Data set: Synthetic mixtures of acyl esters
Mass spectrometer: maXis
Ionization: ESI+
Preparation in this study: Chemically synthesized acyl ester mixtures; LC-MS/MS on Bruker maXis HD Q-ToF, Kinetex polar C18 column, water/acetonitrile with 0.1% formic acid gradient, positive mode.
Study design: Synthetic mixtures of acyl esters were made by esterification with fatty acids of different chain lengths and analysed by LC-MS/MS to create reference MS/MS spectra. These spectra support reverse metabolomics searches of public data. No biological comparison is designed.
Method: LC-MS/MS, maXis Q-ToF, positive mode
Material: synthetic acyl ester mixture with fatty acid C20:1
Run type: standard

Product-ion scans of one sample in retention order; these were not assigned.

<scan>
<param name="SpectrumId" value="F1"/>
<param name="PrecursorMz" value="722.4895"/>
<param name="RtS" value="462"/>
<mz>551.3288 607.3903 495.2649 663.4517 608.3945 552.3332 664.4569 496.2708 685.4340 439.2018 665.4533 553.3366 497.2741 609.3960</mz>
<intensity>100 86 79 55 39 35 26 24 22 17 9 8 5 4</intensity>
</scan>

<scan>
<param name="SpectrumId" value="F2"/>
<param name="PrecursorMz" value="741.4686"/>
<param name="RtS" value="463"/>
<mz>495.2658 551.3295 607.3904 663.4551 608.3932 552.3291 496.2678 664.4565 439.2058 553.3311 665.4604 609.3993 497.2707 666.4588</mz>
<intensity>100 98 97 56 39 36 31 28 16 11 8 7 5 3</intensity>
</scan>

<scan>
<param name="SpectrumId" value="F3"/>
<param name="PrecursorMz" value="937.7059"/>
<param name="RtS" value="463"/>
<mz>291.2311 901.7254 607.4711 902.7252 331.2249 937.6988 567.4406 292.2331 608.4712 313.2144 568.4381 277.2538 332.2285 903.7315</mz>
<intensity>100 72 44 42 38 37 27 20 18 16 15 13 13 12</intensity>
</scan>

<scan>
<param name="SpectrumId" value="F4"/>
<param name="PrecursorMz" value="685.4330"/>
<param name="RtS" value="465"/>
<mz>685.4342 147.1174</mz>
<intensity>100 1</intensity>
</scan>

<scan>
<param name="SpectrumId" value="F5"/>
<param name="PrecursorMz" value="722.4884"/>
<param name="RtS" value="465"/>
<mz>551.3281 607.3882 495.2641 663.4528 552.3317 608.3925 496.2672 685.4340 664.4570 439.2008 497.2727 609.3976 665.4601 686.4350</mz>
<intensity>100 97 88 53 45 35 29 26 25 15 10 8 7 6</intensity>
</scan>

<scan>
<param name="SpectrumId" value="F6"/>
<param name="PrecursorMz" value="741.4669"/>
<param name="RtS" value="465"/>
<mz>607.3903 551.3271 495.2651 663.4526 608.3936 552.3301 496.2669 664.4588 439.2017 553.3317 609.3970 497.2690 665.4583 440.2068</mz>
<intensity>100 98 85 60 36 34 30 26 16 8 8 8 5 4</intensity>
</scan>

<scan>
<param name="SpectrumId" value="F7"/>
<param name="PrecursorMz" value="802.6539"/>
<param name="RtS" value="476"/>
<mz>397.3089 398.3159 337.2494 355.2601 415.3220 245.1563 227.1394 213.1622 319.2417 356.2694 320.2405 338.2555 227.1754 357.2871</mz>
<intensity>100 41 28 20 12 12 9 9 8 8 7 6 5 5</intensity>
</scan>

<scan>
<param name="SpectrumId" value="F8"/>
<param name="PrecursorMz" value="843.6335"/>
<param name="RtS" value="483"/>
<mz>843.6320 295.1489</mz>
<intensity>100 2</intensity>
</scan>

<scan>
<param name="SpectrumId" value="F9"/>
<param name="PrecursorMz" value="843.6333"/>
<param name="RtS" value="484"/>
<mz>843.6332</mz>
<intensity>100</intensity>
</scan>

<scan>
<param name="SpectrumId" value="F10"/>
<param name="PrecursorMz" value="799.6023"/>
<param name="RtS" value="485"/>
<mz>799.6100 797.6570</mz>
<intensity>100 11</intensity>
</scan>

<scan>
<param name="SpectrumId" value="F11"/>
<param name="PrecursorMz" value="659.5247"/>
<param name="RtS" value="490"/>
<mz>659.5233 489.3886 349.2361 657.5518 475.3740</mz>
<intensity>100 14 10 9 7</intensity>
</scan>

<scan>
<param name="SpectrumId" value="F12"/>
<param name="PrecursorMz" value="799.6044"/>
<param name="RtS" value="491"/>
<mz>799.6057 797.6677 796.6404 795.6306</mz>
<intensity>100 23 7 6</intensity>
</scan>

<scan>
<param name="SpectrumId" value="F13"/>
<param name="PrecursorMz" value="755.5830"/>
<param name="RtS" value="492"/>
<mz>755.5814 411.3279 337.2525 752.5187 412.3316 227.1798 753.6368 213.1609</mz>
<intensity>100 8 3 2 1 1 1 1</intensity>
</scan>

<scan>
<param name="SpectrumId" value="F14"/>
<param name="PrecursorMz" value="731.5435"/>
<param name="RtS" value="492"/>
<mz>731.5452 307.1872 421.2570 561.4136 308.1938 562.4187 447.3506 251.1224 729.5554</mz>
<intensity>100 25 19 8 7 5 5 3 3</intensity>
</scan>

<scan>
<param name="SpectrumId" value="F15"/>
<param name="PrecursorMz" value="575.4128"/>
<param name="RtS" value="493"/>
<mz>575.4124 268.2633 286.2743 277.1754 572.5027</mz>
<intensity>100 46 32 7 5</intensity>
</scan>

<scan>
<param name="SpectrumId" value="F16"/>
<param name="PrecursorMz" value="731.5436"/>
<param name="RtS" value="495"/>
<mz>731.5458 307.1891 421.2612 561.4113 447.3408 562.4207</mz>
<intensity>100 33 22 17 6 5</intensity>
</scan>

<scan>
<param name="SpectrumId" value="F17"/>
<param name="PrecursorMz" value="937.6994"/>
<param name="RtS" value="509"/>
<mz>901.7243 607.4728 902.7267 291.2300 313.2142 331.2227 292.2325 608.4703 937.7040 903.7249 193.1593 309.2443 278.2545 485.3977</mz>
<intensity>100 83 79 63 33 24 23 21 20 16 10 9 9 8</intensity>
</scan>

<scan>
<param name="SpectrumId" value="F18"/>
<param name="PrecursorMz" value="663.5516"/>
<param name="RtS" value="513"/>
<mz>663.5543 661.5723 323.2553</mz>
<intensity>100 43 10</intensity>
</scan>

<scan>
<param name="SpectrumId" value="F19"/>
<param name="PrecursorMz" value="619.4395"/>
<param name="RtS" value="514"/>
<mz>619.4409 540.0056 617.4302 291.2360</mz>
<intensity>100 13 8 5</intensity>
</scan>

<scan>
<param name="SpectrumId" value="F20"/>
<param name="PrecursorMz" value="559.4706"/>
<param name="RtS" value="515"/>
<mz>559.4714 559.3837</mz>
<intensity>100 6</intensity>
</scan>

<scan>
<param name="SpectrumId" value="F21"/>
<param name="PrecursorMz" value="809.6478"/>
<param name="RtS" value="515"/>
<mz>809.6508 807.6401 513.3928 806.6999 249.1460 165.1249</mz>
<intensity>100 6 5 4 4 3</intensity>
</scan>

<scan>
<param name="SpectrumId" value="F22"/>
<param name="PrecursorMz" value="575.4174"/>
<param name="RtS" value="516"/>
<mz>575.4130 268.2605 573.4972 286.2774</mz>
<intensity>100 14 14 12</intensity>
</scan>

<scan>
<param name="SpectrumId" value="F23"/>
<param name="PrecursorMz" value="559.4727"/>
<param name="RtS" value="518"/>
<mz>559.4736 235.1370</mz>
<intensity>100 3</intensity>
</scan>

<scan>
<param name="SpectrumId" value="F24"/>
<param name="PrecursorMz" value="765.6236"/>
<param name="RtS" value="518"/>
<mz>765.6241 763.5992</mz>
<intensity>100 5</intensity>
</scan>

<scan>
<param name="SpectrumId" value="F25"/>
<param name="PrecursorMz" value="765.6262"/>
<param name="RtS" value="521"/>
<mz>765.6271 763.6115</mz>
<intensity>100 7</intensity>
</scan>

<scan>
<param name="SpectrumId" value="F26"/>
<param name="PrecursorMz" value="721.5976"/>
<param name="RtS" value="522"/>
<mz>721.6009 719.5815</mz>
<intensity>100 4</intensity>
</scan>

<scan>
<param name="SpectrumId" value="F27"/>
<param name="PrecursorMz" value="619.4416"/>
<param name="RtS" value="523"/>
<mz>619.4418 307.2248 617.5237 308.2247 617.4129</mz>
<intensity>100 56 8 8 6</intensity>
</scan>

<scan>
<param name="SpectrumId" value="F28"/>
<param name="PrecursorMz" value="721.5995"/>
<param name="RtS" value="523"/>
<mz>721.5989 719.5889</mz>
<intensity>100 2</intensity>
</scan>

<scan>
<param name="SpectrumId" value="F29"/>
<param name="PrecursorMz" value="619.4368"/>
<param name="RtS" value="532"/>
<mz>619.4384 308.2939 309.3031 170.1554 617.4201 245.2257</mz>
<intensity>100 48 9 9 8 6</intensity>
</scan>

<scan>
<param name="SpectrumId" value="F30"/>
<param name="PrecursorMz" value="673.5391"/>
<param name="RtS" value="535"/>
<mz>673.5391 671.5960 363.2487 364.2537 337.3053</mz>
<intensity>100 39 16 8 7</intensity>
</scan>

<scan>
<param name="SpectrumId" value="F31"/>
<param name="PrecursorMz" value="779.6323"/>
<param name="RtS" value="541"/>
<mz>779.6338 467.3316</mz>
<intensity>100 6</intensity>
</scan>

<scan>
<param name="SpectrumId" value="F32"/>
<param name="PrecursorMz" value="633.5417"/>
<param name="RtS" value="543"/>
<mz>633.5417 321.2377 322.3060 324.3286 355.2564</mz>
<intensity>100 7 3 2 1</intensity>
</scan>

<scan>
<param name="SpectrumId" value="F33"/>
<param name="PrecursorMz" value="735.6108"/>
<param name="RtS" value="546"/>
<mz>735.6085 733.5959</mz>
<intensity>100 3</intensity>
</scan>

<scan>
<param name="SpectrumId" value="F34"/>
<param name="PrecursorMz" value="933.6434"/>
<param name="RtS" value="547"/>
<mz>567.4374 568.4399 861.6949 862.6982 291.2336 603.4155 898.6684 607.4653 897.6636 313.2145 585.4504 569.4503 899.6696 605.4059</mz>
<intensity>100 38 28 20 17 11 10 9 8 7 6 6 4 4</intensity>
</scan>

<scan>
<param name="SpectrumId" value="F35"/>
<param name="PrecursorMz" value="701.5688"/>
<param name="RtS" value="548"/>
<mz>701.5677 503.4077 531.4479 489.3860 391.2861 699.5767</mz>
<intensity>100 6 4 4 3 3</intensity>
</scan>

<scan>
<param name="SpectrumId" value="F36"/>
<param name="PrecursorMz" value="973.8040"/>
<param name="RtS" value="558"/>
<mz>973.8007 291.2286 971.7886</mz>
<intensity>100 5 5</intensity>
</scan>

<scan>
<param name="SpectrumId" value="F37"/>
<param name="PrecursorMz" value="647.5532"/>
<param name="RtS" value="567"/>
<mz>647.5586 335.2517 338.3352</mz>
<intensity>100 4 3</intensity>
</scan>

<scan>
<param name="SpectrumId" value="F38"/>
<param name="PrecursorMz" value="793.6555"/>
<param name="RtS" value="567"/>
<mz>793.6496 791.6368</mz>
<intensity>100 32</intensity>
</scan>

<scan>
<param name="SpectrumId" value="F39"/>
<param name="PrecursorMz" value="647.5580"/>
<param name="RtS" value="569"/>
<mz>647.5572 647.4349 647.6365</mz>
<intensity>100 2 1</intensity>
</scan>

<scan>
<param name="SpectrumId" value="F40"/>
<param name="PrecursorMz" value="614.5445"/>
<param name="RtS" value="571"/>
<mz>308.2944 614.5474 170.1553 309.2989</mz>
<intensity>100 43 8 6</intensity>
</scan>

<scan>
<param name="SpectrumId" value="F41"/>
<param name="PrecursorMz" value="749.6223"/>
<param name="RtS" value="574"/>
<mz>749.6293 747.6055</mz>
<intensity>100 6</intensity>
</scan>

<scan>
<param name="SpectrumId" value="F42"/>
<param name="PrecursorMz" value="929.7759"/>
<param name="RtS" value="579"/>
<mz>929.7789</mz>
<intensity>100</intensity>
</scan>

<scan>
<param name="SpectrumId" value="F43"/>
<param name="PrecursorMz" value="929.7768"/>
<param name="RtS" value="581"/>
<mz>929.7789</mz>
<intensity>100</intensity>
</scan>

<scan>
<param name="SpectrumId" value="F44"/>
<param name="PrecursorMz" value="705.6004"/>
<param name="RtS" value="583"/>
<mz>705.6000 702.5715 703.5721 426.4314 352.3574 427.4331</mz>
<intensity>100 7 3 2 2 1</intensity>
</scan>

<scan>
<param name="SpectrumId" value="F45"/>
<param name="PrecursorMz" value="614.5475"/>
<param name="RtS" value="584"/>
<mz>614.5478 573.4871</mz>
<intensity>100 27</intensity>
</scan>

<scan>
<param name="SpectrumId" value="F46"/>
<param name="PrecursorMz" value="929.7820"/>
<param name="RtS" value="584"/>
<mz>929.7792 929.7104</mz>
<intensity>100 8</intensity>
</scan>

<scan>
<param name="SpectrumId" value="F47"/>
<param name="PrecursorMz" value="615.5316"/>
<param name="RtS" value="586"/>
<mz>615.5344 573.4841</mz>
<intensity>100 5</intensity>
</scan>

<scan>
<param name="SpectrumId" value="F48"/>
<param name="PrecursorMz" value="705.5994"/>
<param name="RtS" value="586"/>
<mz>705.6015 705.4792</mz>
<intensity>100 4</intensity>
</scan>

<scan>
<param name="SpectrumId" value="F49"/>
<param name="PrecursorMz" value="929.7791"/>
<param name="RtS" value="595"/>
<mz>929.7737</mz>
<intensity>100</intensity>
</scan>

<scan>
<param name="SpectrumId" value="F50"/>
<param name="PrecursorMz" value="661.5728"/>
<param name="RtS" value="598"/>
<mz>661.5760 661.4440</mz>
<intensity>100 6</intensity>
</scan>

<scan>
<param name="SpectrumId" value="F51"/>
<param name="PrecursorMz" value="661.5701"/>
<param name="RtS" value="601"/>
<mz>661.5740</mz>
<intensity>100</intensity>
</scan>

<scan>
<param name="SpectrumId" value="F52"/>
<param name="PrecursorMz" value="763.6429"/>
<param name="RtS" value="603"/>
<mz>763.6391 761.6315</mz>
<intensity>100 4</intensity>
</scan>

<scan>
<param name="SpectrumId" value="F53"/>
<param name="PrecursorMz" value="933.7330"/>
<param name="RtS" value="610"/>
<mz>933.7361 930.7816 929.7764 931.7905</mz>
<intensity>100 37 20 12</intensity>
</scan>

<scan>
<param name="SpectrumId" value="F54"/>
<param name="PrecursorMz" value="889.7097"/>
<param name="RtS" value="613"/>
<mz>889.7096 283.2610</mz>
<intensity>100 1</intensity>
</scan>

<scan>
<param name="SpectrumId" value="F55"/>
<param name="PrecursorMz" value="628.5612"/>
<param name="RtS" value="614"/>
<mz>628.5604 318.2741</mz>
<intensity>100 7</intensity>
</scan>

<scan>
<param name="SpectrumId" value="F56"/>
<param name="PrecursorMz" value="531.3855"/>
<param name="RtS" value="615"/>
<mz>531.3850 491.6042</mz>
<intensity>100 5</intensity>
</scan>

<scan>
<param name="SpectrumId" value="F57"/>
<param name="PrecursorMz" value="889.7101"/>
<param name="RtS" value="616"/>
<mz>889.7103</mz>
<intensity>100</intensity>
</scan>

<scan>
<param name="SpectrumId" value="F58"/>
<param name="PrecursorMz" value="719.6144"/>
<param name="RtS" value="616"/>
<mz>719.6132</mz>
<intensity>100</intensity>
</scan>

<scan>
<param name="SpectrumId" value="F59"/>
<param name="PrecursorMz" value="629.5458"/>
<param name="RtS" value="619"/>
<mz>629.5482</mz>
<intensity>100</intensity>
</scan>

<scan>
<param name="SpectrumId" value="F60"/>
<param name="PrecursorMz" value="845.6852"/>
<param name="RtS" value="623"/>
<mz>845.6844 842.7335</mz>
<intensity>100 4</intensity>
</scan>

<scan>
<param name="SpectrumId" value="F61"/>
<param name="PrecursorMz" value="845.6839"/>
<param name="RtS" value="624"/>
<mz>845.6840 842.7316</mz>
<intensity>100 3</intensity>
</scan>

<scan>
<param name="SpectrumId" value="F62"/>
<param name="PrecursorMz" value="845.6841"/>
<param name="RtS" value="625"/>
<mz>845.6845 842.7277</mz>
<intensity>100 1</intensity>
</scan>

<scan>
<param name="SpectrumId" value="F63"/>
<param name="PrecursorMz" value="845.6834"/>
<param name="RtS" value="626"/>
<mz>845.6845 842.7288 843.7288</mz>
<intensity>100 1 1</intensity>
</scan>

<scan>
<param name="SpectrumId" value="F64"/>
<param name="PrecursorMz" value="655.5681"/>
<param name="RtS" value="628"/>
<mz>655.5623 345.2770 350.3436 346.2762</mz>
<intensity>100 19 13 4</intensity>
</scan>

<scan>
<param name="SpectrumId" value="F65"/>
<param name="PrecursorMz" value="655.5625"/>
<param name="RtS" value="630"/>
<mz>655.5658 345.2746 613.5120 346.2867</mz>
<intensity>100 13 4 3</intensity>
</scan>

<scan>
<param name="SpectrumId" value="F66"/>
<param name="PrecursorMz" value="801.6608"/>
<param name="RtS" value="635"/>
<mz>801.6580 799.6616</mz>
<intensity>100 2</intensity>
</scan>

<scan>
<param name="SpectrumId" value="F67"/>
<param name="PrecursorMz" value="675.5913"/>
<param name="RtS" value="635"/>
<mz>675.5912 673.4611</mz>
<intensity>100 4</intensity>
</scan>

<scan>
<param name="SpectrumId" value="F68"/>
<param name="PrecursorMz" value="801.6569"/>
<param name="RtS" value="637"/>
<mz>801.6582 799.6741</mz>
<intensity>100 1</intensity>
</scan>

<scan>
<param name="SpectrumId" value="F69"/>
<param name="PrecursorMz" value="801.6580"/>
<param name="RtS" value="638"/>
<mz>801.6589</mz>
<intensity>100</intensity>
</scan>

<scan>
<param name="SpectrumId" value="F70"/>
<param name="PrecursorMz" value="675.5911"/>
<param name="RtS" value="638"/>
<mz>675.5892 310.3094</mz>
<intensity>100 4</intensity>
</scan>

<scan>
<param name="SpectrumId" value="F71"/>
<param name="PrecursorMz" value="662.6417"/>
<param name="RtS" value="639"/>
<mz>352.3584 353.3624 354.3586</mz>
<intensity>100 27 4</intensity>
</scan>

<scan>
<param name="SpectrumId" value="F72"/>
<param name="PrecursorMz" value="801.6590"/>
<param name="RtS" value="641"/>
<mz>801.6587</mz>
<intensity>100</intensity>
</scan>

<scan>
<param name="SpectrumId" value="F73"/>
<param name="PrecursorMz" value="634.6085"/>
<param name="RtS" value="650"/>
<mz>324.3268 325.3271 342.3355 323.3190 343.3387 329.1702 198.1873 326.3321</mz>
<intensity>100 14 13 5 4 4 3 3</intensity>
</scan>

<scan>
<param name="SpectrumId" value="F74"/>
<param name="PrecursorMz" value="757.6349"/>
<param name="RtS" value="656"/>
<mz>757.6306</mz>
<intensity>100</intensity>
</scan>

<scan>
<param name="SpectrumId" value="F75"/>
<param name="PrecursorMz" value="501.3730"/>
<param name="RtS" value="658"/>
<mz>501.3750 499.3590</mz>
<intensity>100 4</intensity>
</scan>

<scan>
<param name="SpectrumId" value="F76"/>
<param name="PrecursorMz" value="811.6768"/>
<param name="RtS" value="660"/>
<mz>811.6790 543.4424 317.2474 657.5815 544.4355 545.4459 809.4417 658.5736 809.7546 809.5555 655.5604 179.1046 237.1133 292.2394</mz>
<intensity>100 8 5 3 3 2 2 2 2 1 1 1 1 1</intensity>
</scan>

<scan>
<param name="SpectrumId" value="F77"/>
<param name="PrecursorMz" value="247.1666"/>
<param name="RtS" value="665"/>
<mz>148.0862 167.9932 165.1118 189.1128 149.0892 168.9969 166.1162 206.1406 245.1710</mz>
<intensity>100 38 27 15 10 5 4 4 4</intensity>
</scan>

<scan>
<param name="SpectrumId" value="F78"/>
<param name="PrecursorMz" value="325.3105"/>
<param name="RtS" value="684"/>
<mz>186.9270 168.9170 170.9570 188.9235 170.9130 152.9472 167.9200 153.8926 169.9193 246.9300 185.9277 187.9274 168.9926 171.9017</mz>
<intensity>100 53 35 24 19 19 14 13 12 10 9 9 8 8</intensity>
</scan>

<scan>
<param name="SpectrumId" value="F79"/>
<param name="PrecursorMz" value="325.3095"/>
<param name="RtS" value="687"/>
<mz>186.9270 168.9167 188.9239 170.9568 152.9473 153.8929 170.9126 246.9318 185.9265 171.9010 187.0022 204.9374 167.9225 155.9284</mz>
<intensity>100 74 39 39 29 25 17 16 14 10 9 8 7 6</intensity>
</scan>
